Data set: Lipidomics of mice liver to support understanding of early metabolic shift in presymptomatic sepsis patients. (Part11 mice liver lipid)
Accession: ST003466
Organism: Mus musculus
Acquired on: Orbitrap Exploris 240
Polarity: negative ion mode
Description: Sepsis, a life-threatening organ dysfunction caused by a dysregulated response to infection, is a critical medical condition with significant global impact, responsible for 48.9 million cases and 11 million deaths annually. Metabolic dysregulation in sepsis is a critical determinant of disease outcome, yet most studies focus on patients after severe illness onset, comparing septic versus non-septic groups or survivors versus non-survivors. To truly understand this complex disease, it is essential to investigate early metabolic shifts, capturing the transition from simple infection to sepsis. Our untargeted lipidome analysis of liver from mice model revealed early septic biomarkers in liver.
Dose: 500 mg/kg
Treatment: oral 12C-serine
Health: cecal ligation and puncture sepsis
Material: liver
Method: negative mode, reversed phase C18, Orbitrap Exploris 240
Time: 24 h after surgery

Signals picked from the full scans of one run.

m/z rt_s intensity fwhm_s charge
1246.450 408 6.9e4 8 -
1171.442 408 5.9e4 5 -
1134.468 408 5.3e4 6 -
1178.463 409 1.7e5 14 1
972.491 409 1.1e5 11 1
1109.475 409 9.1e4 5 -
922.489 409 8.8e4 4 -
1116.493 409 2.5e5 7 1
1110.476 409 2.5e5 12 1
770.513 409 1.2e5 8 1
300.013 409 8.2e4 22 -
593.122 409 6.7e4 7 -
445.239 409 5.9e4 12 -
1128.455 409 5.7e4 6 -
750.529 410 2.5e5 7 1
1038.481 410 1.6e5 12 -
1132.467 410 1.0e5 15 1
1080.523 410 1.0e5 12 -
1184.482 410 9.0e4 14 -
977.510 410 7.5e4 3 1
911.518 410 5.4e4 5 -
1106.470 411 8.1e4 15 1
1040.480 411 6.7e4 7 -
1094.498 411 5.5e4 6 1
1194.444 411 5.0e4 11 -
1054.522 411 1.5e5 14 -
909.520 411 1.1e5 4 -
992.487 411 9.5e4 22 -
225.002 411 7.7e4 15 -
318.023 411 6.8e4 21 -
1122.444 411 5.5e4 14 -
465.247 412 1.2e5 24 -
565.281 412 1.1e5 27 -
882.547 412 9.4e4 8 1
1070.497 412 5.8e4 9 -
1118.500 412 5.2e4 9 -
252.997 413 2.8e5 24 -
204.974 413 2.3e5 24 -
211.949 413 9.4e4 16 -
378.858 413 5.0e4 17 -
313.054 414 9.2e4 22 -
295.043 414 6.0e4 20 -
212.946 415 7.1e4 22 -
348.984 415 6.8e4 22 -
204.957 415 5.6e4 20 -
820.571 415 5.5e4 7 -
253.960 415 5.2e4 19 -
254.957 415 1.7e5 21 -
297.003 415 4.9e4 20 -
1012.550 416 2.8e5 11 -
271.007 416 2.0e5 24 -
257.955 416 8.7e4 20 -
222.985 416 8.1e4 22 -
467.190 416 8.0e4 14 -
869.552 416 6.5e4 21 -
203.978 416 6.2e4 20 -
260.932 416 5.7e4 18 -
440.910 416 5.4e4 19 -
788.521 417 1.7e5 9 1
928.538 417 1.5e5 10 1
391.031 417 4.9e4 18 -
502.137 417 1.6e5 22 -
1142.508 417 1.3e5 12 -
885.549 417 1.1e5 8 1
709.481 417 1.0e5 16 -
1136.491 417 9.6e4 10 1
990.556 417 8.3e4 11 1
258.952 417 6.8e4 15 -
1076.527 417 6.1e4 10 -
873.489 417 5.1e4 7 -
1013.554 418 1.4e5 9 1
987.473 418 1.2e5 9 -
960.536 418 1.1e5 8 1
892.487 418 1.0e5 9 1
308.908 418 8.7e4 20 -
1064.492 418 6.8e4 9 -
1028.522 418 5.6e4 10 1
1048.438 419 9.7e4 8 1
979.451 419 7.9e4 7 -
1018.487 419 7.3e4 6 1
543.224 419 7.2e4 14 -
246.965 419 7.1e4 20 -
1210.495 419 5.5e4 12 1
1090.493 419 5.3e4 12 1
1074.521 419 2.7e5 11 1
306.937 419 1.8e5 23 -
893.564 419 1.2e5 9 1
1081.545 419 8.6e4 10 1
248.960 419 8.4e4 24 -
1204.478 419 7.4e4 11 1
1148.451 419 5.9e4 9 1
503.140 419 5.6e4 18 -
976.450 419 5.6e4 9 1
908.455 419 5.1e4 10 1
1007.537 420 2.6e5 10 1
986.469 420 2.4e5 9 -
924.498 420 2.3e5 9 1
950.497 420 1.0e5 8 -
932.496 420 9.0e4 9 1
872.484 420 8.6e4 9 -
1143.510 420 8.0e4 10 -
954.478 420 7.3e4 6 1
366.911 420 5.7e4 19 -
914.468 420 5.7e4 10 -
962.545 420 5.4e4 7 -
1047.437 420 5.2e4 10 -
1004.442 420 5.1e4 12 -
750.506 421 1.9e5 9 1
1054.457 421 1.2e5 10 1
494.106 421 1.1e5 18 -
492.109 421 1.1e5 18 -
271.921 421 1.1e5 10 -
773.581 421 9.1e4 10 1
231.918 421 8.6e4 12 -
1116.426 421 8.4e4 7 -
1038.550 421 5.7e4 9 -
980.453 421 5.6e4 9 -
225.897 421 1.1e5 24 -
241.946 421 6.0e4 12 -
313.968 421 5.8e4 20 -
940.472 421 5.2e4 9 1
229.874 422 1.4e5 22 -
212.911 422 1.0e5 3 -
274.960 422 1.0e5 18 -
263.889 422 8.2e4 19 -
223.840 422 6.2e4 18 -
303.939 423 5.8e4 11 -
257.819 423 1.4e5 14 -
570.846 423 9.1e4 20 -
321.904 423 7.8e4 19 -
259.816 424 5.1e4 18 -
261.892 425 1.3e5 18 -
248.900 425 9.3e4 14 -
226.966 425 6.2e4 10 -
232.915 425 5.6e4 13 -
205.840 425 2.0e5 9 -
207.837 425 2.0e5 16 -
700.492 425 1.8e5 8 1
255.822 425 1.3e5 18 -
229.921 425 1.2e5 19 -
209.834 425 7.1e4 11 -
638.834 425 6.2e4 11 -
220.814 425 5.3e4 10 -
215.868 426 2.0e5 18 -
310.931 426 1.6e5 19 -
217.866 426 1.3e5 18 -
294.885 426 9.5e4 19 -
218.817 426 6.5e4 7 -
440.888 427 2.0e5 20 -
372.901 427 1.5e5 20 -
378.918 427 1.2e5 12 -
502.859 427 1.0e5 12 -
1042.477 427 8.5e4 8 -
288.936 427 2.0e5 22 -
720.223 427 8.6e4 5 1
576.863 427 6.5e4 12 -
793.535 427 6.2e4 7 1
964.464 427 5.9e4 5 -
316.887 427 5.0e4 10 -
701.297 428 2.3e5 6 1
912.519 428 1.7e5 7 1
974.488 428 1.7e5 6 1
434.872 428 1.0e5 20 -
767.520 428 7.0e4 8 -
828.507 429 1.2e5 7 1
508.876 429 1.0e5 13 -
768.515 429 7.1e4 7 1
1036.460 429 6.7e4 7 1
860.502 429 6.5e4 4 -
790.539 429 2.1e5 7 1
504.135 429 1.3e5 22 -
730.251 429 9.8e4 4 -
1104.448 429 5.2e4 8 -
970.519 430 1.6e5 8 1
732.496 430 1.2e5 6 1
1073.466 430 9.1e4 4 -
1089.510 430 7.7e4 5 -
1011.494 430 6.6e4 3 -
1235.434 430 6.6e4 3 -
299.919 430 6.4e4 6 -
1219.462 430 5.9e4 4 -
258.959 430 5.3e4 3 -
308.935 430 4.9e4 18 -
1005.495 430 1.7e5 6 -
1151.479 430 1.7e5 3 1
999.531 430 1.1e5 6 1
1154.463 430 6.6e4 5 -
1052.452 430 6.5e4 3 -
305.216 430 6.0e4 3 -
1027.479 430 5.7e4 3 -
622.466 431 2.7e5 5 1
943.506 431 1.9e5 5 1
946.506 431 1.2e5 4 -
1167.446 431 1.1e5 4 -
810.529 431 1.0e5 5 -
1092.493 431 9.9e4 4 -
1099.460 431 9.8e4 5 1
967.476 431 6.6e4 3 1
265.148 431 6.2e4 5 -
861.550 432 2.1e5 9 -
